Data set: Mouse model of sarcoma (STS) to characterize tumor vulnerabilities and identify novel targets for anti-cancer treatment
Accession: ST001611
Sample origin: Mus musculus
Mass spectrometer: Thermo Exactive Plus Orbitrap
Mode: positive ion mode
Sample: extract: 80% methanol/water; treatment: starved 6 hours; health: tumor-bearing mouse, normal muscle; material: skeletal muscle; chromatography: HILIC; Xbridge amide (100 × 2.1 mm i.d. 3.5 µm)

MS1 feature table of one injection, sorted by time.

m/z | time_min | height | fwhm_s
294.222 | 2.36 | 7.0e4 | 11
395.363 | 2.36 | 5.7e4 | 12
753.428 | 2.36 | 4.5e4 | 29
484.379 | 2.36 | 4.5e4 | 7
781.459 | 2.36 | 3.8e4 | 16
371.102 | 2.36 | 3.5e4 | 10
874.786 | 2.36 | 3.2e4 | 7
220.025 | 2.36 | 3.2e4 | 16
360.347 | 2.36 | 3.1e4 | 6
717.489 | 2.36 | 2.7e4 | 6
171.142 | 2.36 | 2.6e4 | 7
383.332 | 2.36 | 2.6e4 | 6
278.248 | 2.36 | 2.5e4 | 7
665.656 | 2.36 | 2.5e4 | 5
160.133 | 2.36 | 2.4e4 | 16
136.076 | 2.36 | 2.4e4 | 10
85.076 | 2.36 | 2.2e4 | 17
70.065 | 2.36 | 2.2e4 | 24
338.051 | 2.38 | 4.4e5 | 19
583.378 | 2.38 | 4.1e5 | 12
126.022 | 2.38 | 3.7e5 | 31
340.048 | 2.38 | 3.6e5 | 19
179.064 | 2.38 | 2.5e5 | 11
336.053 | 2.38 | 2.3e5 | 18
342.045 | 2.38 | 1.6e5 | 18
179.041 | 2.38 | 1.6e5 | 19
177.044 | 2.38 | 1.6e5 | 19
391.053 | 2.38 | 1.1e5 | 19
285.047 | 2.38 | 1.0e5 | 19
393.051 | 2.38 | 9.4e4 | 19
500.395 | 2.38 | 8.8e4 | 10
168.033 | 2.38 | 8.0e4 | 30
111.092 | 2.38 | 6.9e4 | 43
148.043 | 2.38 | 6.8e4 | 35
287.044 | 2.38 | 6.8e4 | 19
283.050 | 2.38 | 6.6e4 | 19
697.366 | 2.38 | 6.5e4 | 24
320.237 | 2.38 | 6.4e4 | 16
204.087 | 2.38 | 6.3e4 | 20
725.397 | 2.38 | 4.9e4 | 13
